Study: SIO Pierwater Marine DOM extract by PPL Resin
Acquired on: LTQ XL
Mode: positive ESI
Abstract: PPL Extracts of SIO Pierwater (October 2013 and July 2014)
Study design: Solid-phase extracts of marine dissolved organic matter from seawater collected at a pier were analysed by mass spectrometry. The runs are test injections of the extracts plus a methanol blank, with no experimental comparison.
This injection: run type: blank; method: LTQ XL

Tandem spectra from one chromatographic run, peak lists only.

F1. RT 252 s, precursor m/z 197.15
m/z (Th): 97.0766 123.0386 125.1358 137.1340 139.1172 153.1316 157.0407 165.1696 166.9887 179.0446
Int.: 11 12 16 10 97 17 16 100 10 78

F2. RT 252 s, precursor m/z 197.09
m/z (Th): 62.9272 123.0486 128.9009 135.0921 137.0034 139.1652 157.1698 165.1277 169.2001 179.0510
Int.: 8 14 11 9 14 90 9 100 14 57

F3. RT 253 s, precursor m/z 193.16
m/z (Th): 135.0609 137.0727 145.0878 147.0703 148.8384 150.9239 152.1296 161.1019 175.0190
Int.: 100 7 5 8 23 4 5 31 22

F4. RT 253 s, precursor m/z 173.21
m/z (Th): 84.9926 104.1409 115.8984 122.9652 129.0058 136.9233 141.0872 145.0458 155.1134 158.0638
Int.: 7 9 7 7 24 11 81 47 100 10

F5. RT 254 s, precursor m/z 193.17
m/z (Th): 119.1372 133.1415 135.0275 148.0868 151.0426 155.0389 161.1137 165.0516 175.1795 176.1765
Int.: 3 22 100 4 15 5 32 24 57 8

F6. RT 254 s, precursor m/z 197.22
m/z (Th): 121.1273 123.0853 124.9347 139.1489 153.0533 155.0720 165.1236 167.0324 169.1410 179.0452
Int.: 6 22 10 41 12 6 100 6 7 58

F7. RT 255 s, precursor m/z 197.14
m/z (Th): 123.1265 125.0811 136.9543 139.1256 141.0519 153.0835 155.0946 163.9290 165.1226 179.1781
Int.: 21 8 8 70 11 8 18 9 84 100

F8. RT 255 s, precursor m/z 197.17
m/z (Th): 63.0093 105.1039 125.0171 137.1833 138.9556 142.9618 152.9663 155.1442 165.0094 179.0761
Int.: 11 12 13 29 67 8 20 12 100 69

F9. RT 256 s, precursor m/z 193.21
m/z (Th): 108.0180 123.1536 131.1510 134.9956 149.1021 150.0716 161.0094 165.0663 175.2056 176.0465
Int.: 5 6 4 100 8 9 57 11 27 7

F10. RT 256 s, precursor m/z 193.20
m/z (Th): 79.0470 133.1632 135.0277 147.1391 149.9772 151.0741 161.1838 162.0334 165.1088 175.1963
Int.: 9 8 100 6 5 6 63 15 16 29

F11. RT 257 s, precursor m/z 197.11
m/z (Th): 109.1360 136.9381 139.0343 147.0647 151.1756 154.1090 163.2036 165.0766 169.1581 179.2229
Int.: 11 11 100 9 15 15 11 76 15 98

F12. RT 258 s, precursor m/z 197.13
m/z (Th): 63.0879 129.1482 137.0310 138.9899 143.0145 153.0410 155.0502 157.0133 161.1424 165.0056
Int.: 16 18 25 70 9 13 22 11 24 100

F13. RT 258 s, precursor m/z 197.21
m/z (Th): 93.0944 129.1085 135.0679 137.0629 139.1179 157.1150 161.1130 165.1682 169.2196 179.1495
Int.: 7 21 30 24 100 9 12 58 15 53

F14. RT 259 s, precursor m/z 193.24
m/z (Th): 107.9437 133.0675 134.9902 137.0644 149.0728 151.0978 161.1491 164.1110 175.1277 178.0542
Int.: 11 23 90 13 25 12 69 6 100 6

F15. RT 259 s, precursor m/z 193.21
m/z (Th): 107.9259 119.9762 123.0534 135.1032 137.0874 147.1884 161.1758 166.1729
Int.: 4 3 11 100 7 11 14 8

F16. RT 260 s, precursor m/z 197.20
m/z (Th): 81.0841 111.0820 136.9858 138.9921 154.0343 157.0285 161.0308 165.1294 169.0303 179.1018
Int.: 13 9 29 68 11 20 19 100 8 84

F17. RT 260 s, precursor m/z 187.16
m/z (Th): 85.0943 110.8922 117.0019 126.8697 129.0469 155.0547 159.0873 169.1012
Int.: 9 8 7 14 100 33 30 34

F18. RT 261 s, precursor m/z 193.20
m/z (Th): 77.0959 133.1051 135.1092 145.0284 149.1145 151.1668 161.0949 165.1002 175.1667 177.9119
Int.: 5 12 100 9 24 12 48 12 47 6

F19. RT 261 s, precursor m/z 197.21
m/z (Th): 109.1287 123.1591 124.8912 139.1339 151.0852 153.1723 157.1496 165.1998 166.1413 169.1190
Int.: 15 18 33 96 6 13 18 100 15 32

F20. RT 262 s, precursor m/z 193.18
m/z (Th): 95.0912 130.9619 135.1434 147.1155 149.1562 161.0755 163.1336 165.1580 169.2096 175.1745
Int.: 9 10 100 21 45 49 6 44 10 75

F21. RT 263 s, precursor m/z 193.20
m/z (Th): 94.9328 108.0999 131.0106 135.0535 149.0837 161.1412 162.8499 165.1438 175.2124 185.9706
Int.: 12 18 7 100 19 28 12 4 44 14

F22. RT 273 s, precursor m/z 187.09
m/z (Th): 119.0121 123.1019 128.9492 130.1750 155.0970 156.0926 159.0226 169.1365
Int.: 5 5 99 3 100 4 58 42

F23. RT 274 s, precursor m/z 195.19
m/z (Th): 110.9409 115.1515 117.0645 123.0877 133.1490 135.0964 137.0222 149.0933 167.1600 177.0619
Int.: 34 9 12 27 18 100 34 31 11 79

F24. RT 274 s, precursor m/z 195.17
m/z (Th): 135.0762 137.1471 139.1816 148.9111 151.0540 152.0852 153.1187 163.1127 177.1552 178.1337
Int.: 100 19 24 17 19 15 11 30 74 46

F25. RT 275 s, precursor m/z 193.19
m/z (Th): 85.1095 105.1296 108.0458 131.1753 133.1577 135.0482 151.1782 161.0923 165.1599 175.0405
Int.: 4 4 6 6 4 100 7 17 11 32

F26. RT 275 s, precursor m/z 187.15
m/z (Th): 94.0990 128.9707 140.9860 145.0879 151.0677 154.1644 155.1990 158.0572 159.1157 169.0166
Int.: 6 100 9 11 12 11 58 11 22 13

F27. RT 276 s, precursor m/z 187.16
m/z (Th): 96.0523 115.1487 126.8910 129.0257 131.0838 141.9506 151.1780 152.0310 159.0632 169.1018
Int.: 7 7 13 100 11 10 11 14 40 50

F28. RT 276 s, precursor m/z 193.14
m/z (Th): 123.0797 133.1130 135.0357 145.1733 149.0511 161.0903 162.9002 165.1289 175.1223
Int.: 5 18 100 5 3 12 3 6 9

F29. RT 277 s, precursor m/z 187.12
m/z (Th): 113.1386 129.0799 130.1720 143.1390 144.8934 151.0092 155.0625 157.1584 159.1034 169.1654
Int.: 4 100 5 10 11 14 53 3 39 31

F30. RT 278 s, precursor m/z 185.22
m/z (Th): 89.0560 101.1392 110.0823 125.0660 149.1672 153.1468 157.2021 167.1119
Int.: 9 4 6 5 10 77 15 100

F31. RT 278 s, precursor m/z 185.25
m/z (Th): 109.0097 116.9120 135.1587 138.8688 143.1819 144.9037 153.1381 157.1211 167.0672
Int.: 8 7 5 7 18 4 100 13 48

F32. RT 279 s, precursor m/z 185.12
m/z (Th): 110.9662 125.0807 127.1492 144.8935 146.1275 153.0883 157.1727 166.9956
Int.: 5 4 5 3 7 100 17 65

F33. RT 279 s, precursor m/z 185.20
m/z (Th): 88.9320 110.9356 135.0910 139.0993 153.1231 167.1011 171.0045
Int.: 4 11 3 8 100 54 6

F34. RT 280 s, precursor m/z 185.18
m/z (Th): 101.1285 111.1501 125.0717 145.0972 147.0334 153.1264 167.0777 170.0151
Int.: 4 4 13 3 3 100 56 5

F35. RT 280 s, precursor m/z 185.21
m/z (Th): 80.1081 111.0733 125.0496 143.1831 145.0928 153.1820 167.0893
Int.: 4 5 12 5 4 100 66

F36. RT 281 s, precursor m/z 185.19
m/z (Th): 97.0511 103.0176 122.9935 135.1543 145.0513 153.0671 156.9836 167.1392
Int.: 6 4 4 8 8 98 21 100

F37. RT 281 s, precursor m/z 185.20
m/z (Th): 66.9200 76.9014 110.9130 125.1589 126.0076 139.1007 153.1402 157.1064 167.0886 171.1759
Int.: 4 4 6 11 11 5 100 24 62 11

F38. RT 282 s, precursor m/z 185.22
m/z (Th): 76.9874 139.1038 145.1641 153.1626 157.1693 167.2175 170.0157
Int.: 4 6 5 100 25 12 5

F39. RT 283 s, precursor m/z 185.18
m/z (Th): 125.0767 153.0503 167.1207
Int.: 12 100 33

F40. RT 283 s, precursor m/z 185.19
m/z (Th): 54.9533 86.0329 102.9595 139.1754 145.1842 153.1223 157.0312 167.1124
Int.: 4 3 3 11 8 100 25 87

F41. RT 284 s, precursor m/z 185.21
m/z (Th): 111.0661 144.8699 153.1258 155.1716 167.1213
Int.: 4 5 96 3 100

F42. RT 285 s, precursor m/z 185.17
m/z (Th): 103.1049 129.1392 153.0768 157.1362 167.1614 170.2210
Int.: 4 3 100 9 54 4

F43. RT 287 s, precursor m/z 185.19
m/z (Th): 63.0129 77.0871 122.9308 125.1483 135.0859 145.1555 153.0864 157.1106 167.1169 167.9427
Int.: 4 4 5 9 4 10 100 5 41 4

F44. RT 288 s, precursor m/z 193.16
m/z (Th): 109.0387 131.1351 133.1231 134.9797 136.9789 147.1075 149.1411 150.9992 160.9767 165.0599
Int.: 7 16 16 100 8 18 7 8 24 37

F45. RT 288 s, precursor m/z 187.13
m/z (Th): 84.1135 111.1151 127.1358 129.0369 143.1373 144.1573 155.1796 159.1699 168.8934 187.1279
Int.: 21 10 13 100 11 7 39 16 45 8

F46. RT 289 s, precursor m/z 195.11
m/z (Th): 107.1207 134.9915 137.0054 151.0499 153.1335 155.1606 163.1308 166.0198 167.2163 177.1038
Int.: 4 100 22 16 22 4 53 11 20 66

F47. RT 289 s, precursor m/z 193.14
m/z (Th): 131.1170 132.8323 135.0811 145.1111 148.9612 151.0549 161.0742 163.0661 165.1376 175.1515
Int.: 6 17 100 6 8 5 55 6 21 25

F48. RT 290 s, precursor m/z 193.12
m/z (Th): 99.1387 108.0346 119.1208 128.9333 133.0392 134.9708 147.1205 161.0588 164.9280 175.1719
Int.: 6 13 6 6 15 100 9 39 22 7

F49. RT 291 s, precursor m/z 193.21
m/z (Th): 101.1016 119.0699 121.1147 135.0664 157.1574 161.2027 163.1459 165.0508 175.2118 178.1731
Int.: 4 3 8 100 3 14 5 12 16 9

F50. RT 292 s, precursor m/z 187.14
m/z (Th): 79.0401 105.0073 124.8721 129.0736 155.1123 156.1796 159.1322 169.1162
Int.: 4 6 3 100 55 16 8 25

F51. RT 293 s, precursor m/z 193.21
m/z (Th): 95.1003 107.9479 133.1126 135.0715 137.0125 148.9960 161.1796 163.1489 165.1015 175.0298
Int.: 6 8 6 100 9 14 40 14 14 23

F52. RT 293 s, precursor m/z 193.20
m/z (Th): 108.1468 109.0332 118.9890 132.9533 135.0700 147.1785 151.0292 152.0438 161.1740 165.1809
Int.: 5 6 6 22 100 4 14 5 22 5

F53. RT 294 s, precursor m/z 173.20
m/z (Th): 83.0513 141.0898 145.1664 155.0721 166.0809
Int.: 8 36 31 100 16

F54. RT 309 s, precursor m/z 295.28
m/z (Th): 207.0724 221.2433 233.2887 235.2110 237.0916 249.0853 251.1592 259.1411 263.1160 277.1106
Int.: 16 18 8 36 54 8 23 13 100 38

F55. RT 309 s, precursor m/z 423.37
m/z (Th): 295.2209 349.2560 361.3620 363.2441 365.2850 379.3085 387.3726 391.2729 405.3384 406.2462
Int.: 13 19 16 34 11 25 16 100 58 9

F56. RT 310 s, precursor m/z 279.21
m/z (Th): 166.9079 176.9489 191.0444 203.0023 219.1329 221.1861 235.1133 247.2230 251.3005 261.2219
Int.: 12 8 19 8 32 26 49 100 12 36

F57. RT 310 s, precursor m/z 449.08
m/z (Th): 234.9044 236.9445 321.3100 389.3232 405.3346 413.3961 416.3000 417.2405 430.2561 431.2502
Int.: 83 100 48 21 36 18 28 95 17 63

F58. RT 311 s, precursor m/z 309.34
m/z (Th): 207.1376 221.1147 245.2203 249.1545 251.1990 265.1390 273.1906 277.2043 278.1638 291.2767
Int.: 5 9 6 16 9 19 5 100 5 32

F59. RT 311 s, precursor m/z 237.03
m/z (Th): 80.9733 177.1861 179.0256 191.1041 193.0060 195.1576 205.1099 207.2185 209.1210 219.1635
Int.: 17 31 43 10 23 21 100 15 18 28

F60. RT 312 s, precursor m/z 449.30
m/z (Th): 234.9482 236.9699 321.2201 361.3081 387.3320 389.2408 405.2508 413.2576 417.2208 431.2881
Int.: 97 100 37 15 16 19 39 17 77 59

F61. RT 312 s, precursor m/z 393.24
m/z (Th): 265.2926 305.3185 319.0345 331.1981 333.3046 335.1027 349.0413 357.1737 361.1961 375.2028
Int.: 20 7 13 11 19 38 39 6 100 54

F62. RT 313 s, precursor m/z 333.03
m/z (Th): 205.0765 259.0740 275.0751 288.3452 289.0001 297.1852 300.3205 301.2022 314.3505 315.3171
Int.: 8 7 59 10 100 13 7 35 7 22

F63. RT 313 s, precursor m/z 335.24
m/z (Th): 207.1871 247.2505 261.1033 275.2148 276.9417 291.0742 299.2652 303.1943 305.2723 317.3578
Int.: 20 15 9 15 56 100 18 88 8 42

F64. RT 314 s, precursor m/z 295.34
m/z (Th): 207.1253 221.2018 235.0703 237.0362 251.1237 259.1861 263.1728 264.2488 277.1542 278.1646
Int.: 12 27 44 71 18 12 100 22 44 16

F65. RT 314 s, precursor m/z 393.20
m/z (Th): 265.2346 305.2530 317.2422 319.2692 333.3157 335.1266 349.1214 357.1811 361.2793 375.1989
Int.: 25 13 7 9 13 33 52 12 100 57

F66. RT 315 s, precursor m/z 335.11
m/z (Th): 207.1028 247.1980 261.1957 262.8620 275.2207 276.9755 291.0151 299.1786 303.3120 317.1877
Int.: 19 8 11 8 28 64 100 21 92 29

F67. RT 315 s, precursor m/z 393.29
m/z (Th): 265.1679 290.3558 317.2249 319.3249 333.1620 335.0959 349.2321 357.1799 361.2431 375.2650
Int.: 18 17 11 12 21 24 63 15 100 54

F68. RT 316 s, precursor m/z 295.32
m/z (Th): 193.0950 207.1389 221.1841 235.1869 237.1454 251.0707 259.1633 263.1139 277.2383 278.1609
Int.: 9 16 31 33 34 16 9 100 41 9

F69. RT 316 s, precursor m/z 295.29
m/z (Th): 207.1190 209.1829 221.1647 235.2505 237.1317 251.1882 259.1620 263.1006 264.2065 277.1882
Int.: 16 8 21 35 41 22 17 100 9 49

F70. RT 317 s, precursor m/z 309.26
m/z (Th): 221.2374 235.2317 245.2869 249.1304 251.2038 263.1431 265.2478 273.1257 277.1608 291.2361
Int.: 8 6 6 18 8 4 19 9 100 15

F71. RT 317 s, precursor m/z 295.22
m/z (Th): 165.0607 207.0898 221.1015 235.1520 237.0471 251.0503 259.1863 263.1900 277.2178 278.2513
Int.: 9 12 13 41 46 26 17 100 38 9

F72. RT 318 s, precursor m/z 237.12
m/z (Th): 80.9641 163.1440 175.1810 177.1622 179.1925 193.0325 205.1928 207.1248 220.2195 222.0449
Int.: 23 34 17 31 52 74 100 19 13 16

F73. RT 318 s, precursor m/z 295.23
m/z (Th): 167.1651 207.1682 221.1718 233.2701 235.1783 237.0783 249.0548 251.0394 263.1618 277.2149
Int.: 12 24 19 13 36 58 12 13 100 61

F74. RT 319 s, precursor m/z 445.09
m/z (Th): 301.3263 369.1527 371.3063 383.2175 386.6886 401.1455 409.3354 412.2912 413.2528 427.3227
Int.: 14 28 17 18 18 43 31 17 100 83

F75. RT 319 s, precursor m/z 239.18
m/z (Th): 125.1089 151.0027 163.0340 168.9883 179.0639 195.1116 203.0726 207.1367 221.2348 222.0467
Int.: 9 10 10 6 27 7 6 100 64 12

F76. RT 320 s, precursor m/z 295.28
m/z (Th): 167.0683 193.2330 207.1586 221.1910 235.1552 237.1977 251.2149 259.1726 263.1642 277.2068
Int.: 8 8 18 11 33 32 12 12 100 34

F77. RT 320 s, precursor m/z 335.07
m/z (Th): 207.1220 233.1294 247.2189 275.1957 277.0988 290.9861 299.2416 303.0882 305.2745 317.3003
Int.: 23 9 9 14 51 75 17 100 8 41

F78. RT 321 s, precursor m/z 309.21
m/z (Th): 221.2050 235.1949 241.1176 245.1334 249.2046 251.1259 265.0846 273.2043 277.1970 291.2420
Int.: 7 10 3 6 21 9 21 4 100 24

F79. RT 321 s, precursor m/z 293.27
m/z (Th): 191.1667 205.2506 219.1627 233.0872 235.1530 249.2244 257.1949 261.2100 262.9156 275.1796
Int.: 10 14 14 38 30 35 10 100 11 85

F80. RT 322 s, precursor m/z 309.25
m/z (Th): 221.2391 235.0984 245.2291 249.2233 251.2931 263.3072 265.2393 273.1670 277.2383 291.1731
Int.: 7 7 9 19 8 5 19 7 100 25

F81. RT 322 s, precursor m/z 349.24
m/z (Th): 135.0411 221.2269 273.1195 275.1284 289.2147 305.2674 313.3309 317.1680 319.1593 331.2838
Int.: 23 100 11 15 17 26 18 86 12 46

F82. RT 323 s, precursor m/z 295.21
m/z (Th): 221.1205 235.1958 237.1606 251.0555 252.1011 259.1495 263.0764 265.2316 277.2264 278.1658
Int.: 23 39 31 16 6 11 100 6 52 5

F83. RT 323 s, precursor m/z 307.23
m/z (Th): 219.1354 233.1566 238.9672 247.2453 249.0334 263.1502 271.1663 275.1942 279.1308 289.1568
Int.: 13 12 10 27 29 44 11 100 9 56

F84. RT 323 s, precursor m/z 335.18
m/z (Th): 207.2232 235.1661 247.2393 275.1171 277.0641 290.9768 299.1997 303.1709 317.2108 318.2595
Int.: 17 10 11 21 64 81 16 100 38 8

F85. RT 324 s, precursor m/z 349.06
m/z (Th): 135.0128 221.1750 273.0837 289.1920 291.0744 305.1727 316.2166 317.2712 330.3285 331.3441
Int.: 39 100 17 22 21 47 21 78 21 71

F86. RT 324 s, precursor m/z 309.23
m/z (Th): 235.2642 249.2151 251.2945 265.1442 273.2220 277.2419 278.2296 291.1354
Int.: 7 15 7 27 4 100 4 14

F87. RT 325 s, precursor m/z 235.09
m/z (Th): 80.9210 86.0867 128.9731 151.1578 175.1702 191.2454 196.8547 203.0893 207.2480 217.1463
Int.: 36 25 12 13 35 26 14 100 23 87

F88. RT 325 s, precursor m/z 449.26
m/z (Th): 234.9485 236.8927 321.3776 387.1895 389.3307 405.2605 411.4366 413.2858 417.2673 431.2743
Int.: 96 100 33 12 18 31 11 12 90 59

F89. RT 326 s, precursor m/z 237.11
m/z (Th): 129.0031 177.1010 178.9618 181.0632 191.1991 192.9518 201.1156 205.1614 219.1119 229.1763
Int.: 5 6 15 8 6 29 5 100 31 13

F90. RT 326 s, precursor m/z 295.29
m/z (Th): 193.1261 207.1127 219.1494 221.1635 235.1612 237.0421 251.0758 259.1897 263.0880 277.2454
Int.: 10 14 8 16 39 47 14 14 100 36

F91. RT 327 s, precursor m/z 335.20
m/z (Th): 207.1448 247.1616 261.1246 275.1646 276.9635 290.9680 299.2404 303.1682 305.3041 317.2617
Int.: 21 8 10 17 56 100 13 89 6 27

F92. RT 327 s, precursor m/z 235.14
m/z (Th): 80.9511 86.1182 146.9807 159.0433 177.1751 191.0777 193.1412 203.1420 207.1017 217.0510
Int.: 34 37 8 9 11 49 7 100 20 65

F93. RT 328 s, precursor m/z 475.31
m/z (Th): 347.1872 362.3011 387.4049 415.1940 417.2938 431.2112 439.1906 443.1884 457.3018 458.3316
Int.: 31 21 12 21 17 39 17 69 100 20

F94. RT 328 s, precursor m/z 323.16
m/z (Th): 195.1315 235.2635 249.2967 251.2605 263.1745 265.2397 279.1808 287.2094 291.2684 305.1336
Int.: 14 18 16 15 33 8 32 19 100 42

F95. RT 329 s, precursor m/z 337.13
m/z (Th): 235.2226 249.2160 263.0339 277.2378 278.7867 293.0844 301.2666 305.1473 318.3527 319.2803
Int.: 9 13 13 29 24 25 20 100 8 66

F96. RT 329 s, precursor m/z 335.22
m/z (Th): 207.1612 233.1886 273.1825 275.0917 277.0449 291.1040 299.2488 303.2339 305.2108 317.3021
Int.: 25 7 7 15 61 100 7 96 8 25

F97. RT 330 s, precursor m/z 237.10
m/z (Th): 82.9483 121.1077 177.1684 179.0018 193.1035 195.2469 205.1617 207.1826 209.1139 219.2621
Int.: 9 21 17 74 82 11 100 8 18 71

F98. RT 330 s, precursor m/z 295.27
m/z (Th): 207.2124 219.1000 221.1516 235.1476 237.1666 250.7607 259.1633 263.2286 277.2479 278.3298
Int.: 35 13 31 32 48 12 18 100 66 12

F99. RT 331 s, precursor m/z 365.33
m/z (Th): 185.1006 203.1154 237.2007 262.2300 291.1922 305.2911 321.3282 333.1422 347.1741 348.3960
Int.: 49 87 18 34 18 40 28 100 98 21

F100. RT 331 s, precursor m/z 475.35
m/z (Th): 347.2651 362.4195 387.1940 413.4084 415.1557 431.2389 439.1911 443.3017 457.3478 458.3730
Int.: 36 36 16 12 16 55 15 81 100 17

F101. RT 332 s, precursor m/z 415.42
m/z (Th): 301.2179 302.2113 303.1857 327.1844 355.2154 371.1183 379.1848 383.2537 397.2441 398.2626
Int.: 21 62 57 19 23 80 25 100 50 19

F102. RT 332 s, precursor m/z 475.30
m/z (Th): 347.3378 362.3943 401.3484 413.3756 415.2971 430.7674 431.4088 443.2814 457.3589 458.4298
Int.: 19 23 9 14 16 9 29 54 100 22

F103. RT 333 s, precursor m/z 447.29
m/z (Th): 234.9673 318.9992 371.2793 387.2226 388.4224 403.2961 411.2974 415.3020 416.3988 429.3485
Int.: 100 14 17 15 9 30 16 61 8 53

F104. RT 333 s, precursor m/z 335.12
m/z (Th): 207.1554 247.2517 261.1425 275.2572 277.0977 290.9801 299.2145 303.2133 305.3202 317.2953
Int.: 21 11 10 21 55 95 11 100 13 33

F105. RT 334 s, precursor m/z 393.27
m/z (Th): 265.1692 290.3562 305.2080 319.2189 333.3174 335.2543 349.1383 357.2906 361.2418 375.3205
Int.: 19 16 15 16 21 32 53 17 100 50

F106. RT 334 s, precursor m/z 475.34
m/z (Th): 347.3867 362.4005 399.3416 413.2800 417.1578 431.2151 443.2621 444.2619 457.3622 458.4224
Int.: 41 38 18 19 18 59 89 23 100 19

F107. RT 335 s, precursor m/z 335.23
m/z (Th): 207.1176 247.2312 275.2349 277.0185 285.2144 289.0966 291.0185 299.1362 303.1848 317.2365
Int.: 27 9 23 55 8 9 100 18 94 35

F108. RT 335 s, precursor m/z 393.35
m/z (Th): 265.2829 317.2800 319.3688 333.3470 335.0741 349.2073 357.2940 361.2265 362.2423 375.2346
Int.: 18 10 10 16 33 41 21 100 9 50

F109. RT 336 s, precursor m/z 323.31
m/z (Th): 235.1847 249.1270 251.1985 263.1932 265.2450 279.1866 287.2239 291.2182 292.1631 305.2211
Int.: 11 19 14 29 7 19 14 100 6 42

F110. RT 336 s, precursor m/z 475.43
m/z (Th): 249.2251 347.3137 362.3413 415.3044 417.2066 431.1328 443.2273 444.3322 457.3157 458.3296
Int.: 8 29 23 16 12 37 67 26 100 27

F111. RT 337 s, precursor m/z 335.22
m/z (Th): 207.1942 247.2483 261.2531 275.2776 276.9246 290.9709 299.2524 303.1952 305.2306 317.2813
Int.: 14 8 8 15 55 67 14 100 16 24

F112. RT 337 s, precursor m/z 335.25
m/z (Th): 207.1068 233.1161 235.1465 247.1830 275.1288 276.9581 291.0929 299.3043 303.1852 317.2543
Int.: 17 6 7 11 13 51 100 11 97 30

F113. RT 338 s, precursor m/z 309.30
m/z (Th): 220.8810 235.1430 245.2643 249.2360 250.7370 265.1745 273.1151 277.2321 281.1699 291.2539
Int.: 4 12 6 14 5 21 11 100 5 24

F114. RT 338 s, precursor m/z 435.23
m/z (Th): 222.9678 307.3475 361.3036 373.3271 375.2853 391.1758 399.1288 403.3058 404.1964 417.2551
Int.: 7 100 12 11 27 48 7 65 6 46

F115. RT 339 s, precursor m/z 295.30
m/z (Th): 179.0227 207.1862 221.0668 235.1012 237.1818 245.1552 251.1922 263.1032 265.1433 277.2573
Int.: 6 13 10 25 35 7 8 100 6 48

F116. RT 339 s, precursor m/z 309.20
m/z (Th): 221.1992 223.0537 235.1451 249.1225 251.1884 265.2082 273.2322 277.2013 281.3140 291.1175
Int.: 5 5 7 20 5 21 8 100 4 25

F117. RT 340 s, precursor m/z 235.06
m/z (Th): 81.0231 151.1447 161.1039 175.0672 176.9191 191.1768 203.0242 205.2194 207.2224 217.1118
Int.: 23 12 18 25 21 32 53 18 14 100

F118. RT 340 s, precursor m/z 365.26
m/z (Th): 185.0728 203.1226 237.1615 262.2686 277.2564 305.1600 307.2365 321.1677 333.1804 347.2304
Int.: 60 98 25 34 17 52 46 41 100 92
